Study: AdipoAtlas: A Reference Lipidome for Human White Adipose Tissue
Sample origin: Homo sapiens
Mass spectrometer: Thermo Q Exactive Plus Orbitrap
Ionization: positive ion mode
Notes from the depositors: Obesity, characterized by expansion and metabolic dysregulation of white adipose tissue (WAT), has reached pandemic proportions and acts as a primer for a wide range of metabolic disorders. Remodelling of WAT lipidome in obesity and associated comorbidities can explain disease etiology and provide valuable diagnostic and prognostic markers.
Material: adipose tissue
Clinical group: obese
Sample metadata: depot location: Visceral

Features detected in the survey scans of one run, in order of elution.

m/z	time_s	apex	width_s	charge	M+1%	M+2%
141.000	1770	8.2e6	10	-	-	-
141.000	1772	7.9e6	3	-	-	-
214.084	1773	2.5e6	11	-	-	-
100.076	1774	3.9e6	4	-	-	-
103.956	1775	2.8e6	4	-	-	-
159.011	1775	2.0e6	2	-	-	-
869.793	1775	3.1e6	13	1	55	19
864.838	1778	2.6e6	13	-	-	-
159.011	1778	2.0e6	4	-	-	-
141.000	1779	8.5e6	9	-	-	-
214.084	1779	2.3e6	11	-	-	-
226.952	1779	4.7e6	22	-	-	-
159.011	1781	2.3e6	2	-	-	-
920.864	1781	2.1e6	13	1	66	-
100.076	1781	3.9e6	9	-	-	-
103.956	1782	3.1e6	7	-	-	-
158.027	1782	2.7e7	8	1	7	5
216.085	1783	1.5e7	393	1	12	-
144.982	1783	1.1e7	16	-	-	-
149.023	1785	3.6e6	48	-	-	-
141.000	1786	8.1e6	5	-	-	-
158.027	1786	2.7e7	7	-	-	-
214.095	1787	2.4e6	44	-	-	-
159.011	1787	1.9e6	7	-	-	-
144.982	1788	1.1e7	7	-	-	-
214.085	1788	2.2e6	12	-	-	-
226.952	1790	4.7e6	13	-	-	-
103.956	1790	3.5e6	9	-	-	-
214.084	1793	2.2e6	8	-	-	-
158.027	1794	2.6e7	6	1	7	-
146.980	1794	5.4e6	50	-	-	-
141.000	1795	8.3e6	8	-	-	-
149.023	1795	3.5e6	12	-	-	-
159.011	1798	2.5e6	12	-	-	-
103.132	1798	8.5e6	10	-	-	-
144.982	1801	1.2e7	3	-	-	-
100.076	1801	4.2e6	24	-	-	-
103.956	1801	3.2e6	8	-	-	-
159.011	1803	2.2e6	8	-	-	-
141.000	1804	7.7e6	3	-	-	-
214.084	1804	2.6e6	8	-	-	-
158.027	1804	2.8e7	9	1	7	5
215.089	1804	2.4e6	474	-	-	-
158.027	1807	2.5e7	2	-	-	-
199.189	1807	2.0e6	26	-	-	-
141.000	1808	7.8e6	5	-	-	-
214.084	1808	2.4e6	8	-	-	-
100.076	1809	4.1e6	3	-	-	-
226.952	1810	4.5e6	8	-	-	-
103.956	1811	3.1e6	4	-	-	-
144.982	1812	1.2e7	10	-	-	-
159.011	1812	2.1e6	5	-	-	-
146.980	1813	5.5e6	16	-	-	-
144.982	1813	1.2e7	5	-	-	-
141.000	1814	7.9e6	4	-	-	-
103.956	1814	3.2e6	3	-	-	-
214.084	1814	2.1e6	11	-	-	-
159.011	1815	1.9e6	3	-	-	-
214.095	1816	2.1e6	6	1	11	-
159.011	1817	2.2e6	2	-	-	-
226.952	1817	5.0e6	7	-	-	-
103.956	1818	3.0e6	3	-	-	-
158.027	1818	2.6e7	13	-	-	-
144.982	1818	1.2e7	11	-	-	-
141.000	1818	7.9e6	4	-	-	-
149.023	1822	3.2e6	12	-	-	-
141.000	1822	7.7e6	7	-	-	-
214.095	1822	2.0e6	19	-	-	-
226.952	1823	4.6e6	12	-	-	-
214.085	1823	2.1e6	13	-	-	-
103.956	1824	3.3e6	4	-	-	-
146.980	1827	5.3e6	7	-	-	-
982.828	1827	2.2e6	35	-	-	-
960.895	1828	6.0e6	30	-	-	-
214.084	1828	2.4e6	10	-	-	-
965.851	1829	4.2e6	33	1	67	22
981.825	1829	3.0e6	36	-	-	-
991.866	1829	2.4e6	14	1	67	26
1007.840	1829	2.1e6	15	1	70	27
986.911	1830	3.9e6	15	1	75	28
159.011	1830	2.5e6	13	-	-	-
144.982	1832	1.2e7	6	-	-	-
149.023	1832	3.3e6	7	-	-	-
159.011	1832	1.9e6	3	-	-	-
158.027	1832	2.6e7	12	-	-	-
100.076	1834	4.3e6	9	-	-	-
214.085	1836	2.4e6	11	-	-	-
144.982	1836	1.0e7	2	-	-	-
146.980	1837	5.2e6	2	-	-	-
908.864	1837	3.9e6	16	1	64	-
913.819	1837	2.2e6	15	-	-	-
100.076	1838	4.1e6	3	-	-	-
141.000	1839	7.9e6	10	-	-	-
956.812	1840	2.4e6	22	-	-	-
934.880	1841	9.0e6	15	1	69	24
940.839	1842	3.1e6	18	1	40	-
103.956	1842	3.1e6	7	-	-	-
955.809	1842	4.0e6	19	-	-	-
939.835	1843	5.2e6	19	-	-	-
100.076	1843	4.0e6	7	-	-	-
144.982	1844	1.2e7	14	-	-	-
961.899	1844	4.0e6	30	-	-	-
146.980	1844	5.3e6	9	-	-	-
103.956	1844	3.2e6	9	1	3	-
158.027	1847	2.5e7	3	-	-	-
141.001	1848	7.9e6	8	-	-	-
214.085	1848	2.3e6	10	-	-	-
214.085	1849	2.5e6	15	-	-	-
159.011	1852	2.6e6	11	-	-	-
158.027	1853	2.6e7	19	-	-	-
100.076	1853	4.2e6	11	-	-	-
146.980	1854	5.4e6	11	-	-	-
214.095	1854	2.0e6	8	-	-	-
144.982	1854	1.1e7	3	-	-	-
159.011	1854	2.0e6	3	-	-	-
103.132	1855	8.0e6	3	-	-	-
159.011	1856	2.0e6	3	-	-	-
141.000	1857	8.0e6	3	-	-	-
149.023	1857	3.7e6	27	-	-	-
103.956	1857	3.1e6	6	-	-	-
214.085	1857	2.0e6	8	-	-	-
159.030	1858	1.9e6	14	-	-	-
100.076	1858	4.0e6	6	-	-	-
159.011	1858	2.1e6	3	-	-	-
144.982	1859	1.2e7	7	-	-	-
146.980	1859	5.3e6	2	-	-	-
141.001	1861	8.1e6	13	-	-	-
214.095	1861	1.9e6	14	-	-	-
226.952	1862	4.7e6	22	-	-	-
159.011	1862	2.2e6	4	-	-	-
144.982	1864	1.2e7	11	-	-	-
146.980	1864	5.6e6	5	-	-	-
103.956	1864	3.2e6	5	-	-	-
159.030	1865	1.9e6	6	-	-	-
214.084	1866	2.5e6	7	-	-	-
159.011	1866	1.9e6	3	-	-	-
146.980	1867	5.1e6	3	-	-	-
149.023	1867	3.2e6	7	-	-	-
158.027	1870	2.6e7	3	1	7	5
214.085	1870	2.2e6	15	-	-	-
141.001	1871	7.6e6	3	-	-	-
146.980	1871	5.6e6	5	-	-	-
214.095	1871	1.9e6	16	-	-	-
103.956	1872	3.2e6	3	-	-	-
159.011	1872	2.3e6	7	-	-	-
149.023	1874	3.4e6	9	-	-	-
103.956	1876	3.2e6	18	1	3	-
158.027	1877	2.6e7	6	-	-	-
141.000	1877	7.5e6	3	-	-	-
159.011	1878	2.1e6	3	-	-	-
214.084	1880	2.3e6	11	-	-	-
141.000	1881	8.1e6	5	-	-	-
146.980	1881	5.8e6	10	-	-	-
159.011	1881	2.1e6	3	-	-	-
226.952	1882	4.6e6	3	-	-	-
144.982	1883	1.2e7	7	-	-	-
159.011	1885	2.2e6	5	-	-	-
141.000	1886	7.8e6	6	-	-	-
149.023	1887	3.4e6	8	-	-	-
100.076	1888	4.5e6	33	-	-	-
158.027	1889	2.6e7	10	1	7	-
214.084	1889	2.3e6	16	-	-	-
144.982	1889	1.2e7	5	-	-	-
146.980	1889	5.6e6	10	-	-	-
103.956	1889	3.3e6	6	-	-	-
149.023	1890	3.3e6	6	-	-	-
159.011	1890	2.2e6	3	-	-	-
158.027	1892	2.5e7	5	-	-	-
159.011	1893	2.3e6	12	-	-	-
164.013	1893	1.9e6	45	-	-	-
226.952	1894	4.6e6	14	-	-	-
141.000	1895	7.5e6	4	-	-	-
158.027	1895	2.5e7	4	-	-	-
146.980	1895	6.0e6	9	-	-	-
141.001	1897	7.9e6	10	-	-	-
103.956	1897	3.5e6	5	-	-	-
214.085	1897	2.1e6	12	-	-	-
100.076	1899	4.2e6	21	-	-	-
149.023	1901	3.6e6	19	-	-	-
103.956	1902	3.1e6	2	-	-	-
214.085	1903	2.2e6	7	-	-	-
118.087	1903	1.9e6	40	-	-	-
214.085	1906	2.0e6	6	-	-	-
144.982	1907	1.2e7	6	-	-	-
141.000	1907	8.0e6	2	-	-	-
146.980	1907	6.1e6	5	-	-	-
159.011	1907	2.3e6	11	-	-	-
103.956	1908	3.3e6	9	-	-	-
141.000	1909	7.9e6	6	-	-	-
226.952	1909	4.6e6	10	-	-	-
214.085	1910	2.1e6	7	-	-	-
159.030	1912	1.9e6	5	-	-	-
214.085	1912	2.1e6	8	-	-	-
103.956	1913	3.3e6	3	-	-	-
158.027	1915	2.7e7	18	-	-	-
103.956	1915	3.3e6	2	-	-	-
141.000	1915	7.9e6	3	-	-	-
226.952	1915	4.4e6	15	-	-	-
158.027	1917	2.6e7	4	-	-	-
149.023	1917	3.3e6	7	-	-	-
214.084	1918	2.1e6	8	-	-	-
103.956	1919	3.2e6	5	-	-	-
100.076	1920	4.0e6	5	-	-	-
145.017	1920	1.9e6	11	1	7	-
144.982	1921	1.3e7	6	-	-	-
146.980	1921	6.2e6	22	-	-	-
159.011	1921	2.2e6	16	-	-	-
103.956	1923	3.3e6	4	-	-	-
149.023	1923	3.5e6	7	-	-	-
199.189	1924	2.2e6	157	1	7	-
214.084	1926	2.3e6	15	-	-	-
144.982	1927	1.2e7	5	-	-	-
149.023	1928	3.3e6	3	-	-	-
226.952	1929	4.7e6	4	-	-	-
100.076	1930	4.2e6	8	-	-	-
141.001	1931	7.9e6	9	-	-	-
158.027	1932	2.6e7	16	-	-	-
214.085	1932	1.9e6	14	-	-	-
144.982	1932	1.3e7	3	-	-	-
100.076	1933	4.0e6	5	-	-	-
118.087	1934	1.9e6	42	-	-	-
159.011	1935	2.3e6	3	-	-	-
214.085	1936	2.0e6	13	-	-	-
159.011	1936	1.9e6	7	-	-	-
103.956	1937	3.5e6	12	-	-	-
103.956	1939	3.6e6	6	1	3	-
144.982	1940	1.3e7	5	-	-	-
158.027	1941	2.6e7	6	-	-	-
226.952	1941	5.0e6	19	-	-	-
141.001	1941	7.9e6	7	-	-	-
158.027	1942	2.5e7	3	1	8	-
214.085	1945	2.2e6	14	-	-	-
100.076	1945	3.9e6	10	-	-	-
159.011	1945	2.2e6	5	-	-	-
144.982	1947	1.3e7	7	-	-	-
141.000	1947	8.2e6	5	-	-	-
214.095	1947	2.1e6	92	-	-	-
158.027	1948	2.9e7	10	-	-	-
103.956	1948	3.6e6	7	-	-	-
100.076	1949	4.0e6	8	-	-	-
159.011	1950	2.3e6	7	-	-	-
214.085	1950	2.2e6	7	-	-	-
146.980	1951	6.0e6	20	-	-	-
226.952	1952	4.6e6	3	-	-	-
149.023	1952	3.3e6	15	-	-	-
144.982	1954	1.3e7	5	-	-	-
226.952	1954	4.1e6	3	-	-	-
149.023	1954	3.4e6	4	-	-	-
103.956	1954	3.3e6	2	-	-	-
159.030	1955	1.9e6	8	-	-	-
159.011	1956	2.6e6	4	-	-	-
149.023	1959	3.5e6	7	-	-	-
158.027	1960	2.6e7	5	-	-	-
141.000	1960	8.0e6	9	-	-	-
103.956	1960	3.4e6	4	-	-	-
214.084	1960	2.3e6	13	-	-	-
226.952	1961	4.3e6	7	-	-	-
159.011	1961	2.1e6	6	-	-	-
103.956	1963	3.0e6	2	-	-	-
158.027	1964	2.7e7	5	-	-	-
103.956	1964	3.3e6	3	-	-	-
144.982	1965	1.3e7	12	-	-	-
226.952	1968	4.5e6	29	-	-	-
100.076	1968	4.3e6	10	-	-	-
141.000	1968	8.0e6	6	-	-	-
214.084	1968	2.3e6	8	-	-	-
1195.046	1969	2.3e6	25	1	46	-
149.023	1970	3.4e6	7	-	-	-
145.017	1970	2.0e6	5	-	-	-
144.982	1972	1.3e7	12	-	-	-
141.000	1973	7.7e6	5	-	-	-
159.011	1974	2.0e6	5	-	-	-
214.095	1974	1.9e6	11	1	11	-
158.027	1975	2.7e7	9	-	-	-
141.000	1975	8.6e6	9	-	-	-
1194.042	1975	3.0e6	25	-	-	-
159.030	1976	1.9e6	7	-	-	-
100.076	1977	4.2e6	13	-	-	-
214.095	1978	2.1e6	13	-	-	-
159.011	1978	2.3e6	17	-	-	-
146.980	1979	6.3e6	36	-	-	-
103.956	1979	3.5e6	10	-	-	-
158.027	1980	2.6e7	4	-	-	-
214.085	1980	2.4e6	13	-	-	-
149.023	1980	3.4e6	11	-	-	-
103.956	1984	3.6e6	8	-	-	-
141.000	1984	8.1e6	6	-	-	-
214.085	1985	2.0e6	6	-	-	-
100.076	1988	3.8e6	3	-	-	-
214.084	1988	2.5e6	6	-	-	-
149.023	1989	3.6e6	4	-	-	-
141.000	1991	7.6e6	5	-	-	-
144.982	1991	1.4e7	18	-	-	-
103.956	1991	3.6e6	8	-	-	-
214.085	1991	2.2e6	7	-	-	-
159.011	1992	2.2e6	2	-	-	-
100.076	1993	4.1e6	12	-	-	-
214.084	1993	2.0e6	6	-	-	-
158.027	1994	2.5e7	2	-	-	-
159.011	1994	2.3e6	2	-	-	-
145.017	1994	1.9e6	16	-	-	-
158.027	1996	2.5e7	2	-	-	-
141.000	1996	8.7e6	3	-	-	-
146.980	1997	6.2e6	8	-	-	-
103.956	1997	3.9e6	4	-	-	-
214.095	1998	2.1e6	34	1	10	-
141.000	1999	8.3e6	4	-	-	-
214.084	1999	2.2e6	8	-	-	-
159.011	2000	2.3e6	7	-	-	-
149.023	2001	3.4e6	15	-	-	-
214.084	2002	2.4e6	12	-	-	-
226.952	2003	4.8e6	9	-	-	-
100.076	2004	4.1e6	5	-	-	-
159.011	2004	2.1e6	2	-	-	-
144.982	2004	1.4e7	6	-	-	-
103.956	2004	3.7e6	3	-	-	-
159.011	2005	2.1e6	4	-	-	-
145.017	2006	2.0e6	4	-	-	-
158.027	2009	2.7e7	13	-	-	-
141.000	2009	7.6e6	3	-	-	-
144.982	2011	1.4e7	5	1	6	-
103.956	2011	3.7e6	6	-	-	-
141.000	2011	7.8e6	4	-	-	-
100.076	2011	4.0e6	5	-	-	-
214.085	2011	2.3e6	9	-	-	-
158.027	2013	2.4e7	2	-	-	-
226.952	2016	4.6e6	11	-	-	-
214.084	2016	2.5e6	15	-	-	-
145.017	2017	2.0e6	12	-	-	-
100.076	2018	4.1e6	9	-	-	-
159.011	2018	2.5e6	14	-	-	-
144.982	2018	1.4e7	6	-	-	-
141.000	2019	8.0e6	10	-	-	-
105.954	2019	1.9e6	17	-	-	-
145.017	2020	2.1e6	3	-	-	-
149.023	2022	3.4e6	9	-	-	-
214.095	2022	2.2e6	11	1	10	-
144.982	2023	1.4e7	3	-	-	-
177.055	2023	2.3e6	406	-	-	-
145.017	2023	2.1e6	3	-	-	-
100.076	2024	4.1e6	2	-	-	-
103.956	2024	2.8e6	5	-	-	-
159.011	2025	2.3e6	12	-	-	-
100.076	2027	3.7e6	2	-	-	-
141.000	2027	7.9e6	3	-	-	-
214.085	2027	2.4e6	13	-	-	-
158.027	2028	2.6e7	5	-	-	-
103.132	2028	8.6e6	9	-	-	-
103.956	2028	3.6e6	5	-	-	-
214.095	2028	2.3e6	39	-	-	-
146.980	2029	6.7e6	46	-	-	-
149.023	2029	3.4e6	5	-	-	-
144.982	2030	1.4e7	10	-	-	-
226.952	2030	4.5e6	19	-	-	-
100.076	2031	4.0e6	6	-	-	-
149.023	2032	3.5e6	3	-	-	-
141.000	2034	7.7e6	5	-	-	-
103.956	2035	4.0e6	10	-	-	-
158.027	2037	2.7e7	8	-	-	-
149.023	2037	3.4e6	9	-	-	-
226.952	2038	4.2e6	3	-	-	-
145.017	2039	2.2e6	18	-	-	-
159.011	2039	2.1e6	5	-	-	-
158.027	2041	2.8e7	17	-	-	-
141.001	2041	8.2e6	5	1	9	-
100.076	2042	4.2e6	18	-	-	-
103.956	2043	4.0e6	4	-	-	-
226.952	2044	4.4e6	7	-	-	-
214.084	2045	2.5e6	20	-	-	-
159.011	2045	2.1e6	8	-	-	-
141.001	2047	7.7e6	4	-	-	-
103.956	2047	3.7e6	5	-	-	-
164.013	2048	2.2e6	32	-	-	-
141.001	2049	7.8e6	2	-	-	-
144.982	2050	1.4e7	14	-	-	-
214.084	2050	2.4e6	11	-	-	-
103.956	2050	3.7e6	5	-	-	-
103.132	2051	8.6e6	17	-	-	-
159.011	2052	2.2e6	8	-	-	-
145.017	2052	2.1e6	5	-	-	-
226.952	2052	4.3e6	7	-	-	-
100.076	2053	3.9e6	2	-	-	-
141.000	2053	7.9e6	8	-	-	-
149.023	2053	3.2e6	2	-	-	-
214.085	2053	2.4e6	4	-	-	-
164.013	2055	1.9e6	7	-	-	-
145.017	2057	2.0e6	5	-	-	-
145.017	2060	2.0e6	4	-	-	-
214.084	2060	2.4e6	6	-	-	-
158.027	2061	2.6e7	9	-	-	-
141.000	2061	8.0e6	8	-	-	-
226.952	2061	4.7e6	10	-	-	-
100.076	2061	4.1e6	11	-	-	-
159.011	2062	2.1e6	4	-	-	-
103.956	2062	3.8e6	7	-	-	-
145.017	2063	2.0e6	8	-	-	-
177.055	2063	2.2e6	30	-	-	-
159.011	2063	1.9e6	3	-	-	-
214.085	2065	1.9e6	7	-	-	-
199.189	2066	2.2e6	98	-	-	-
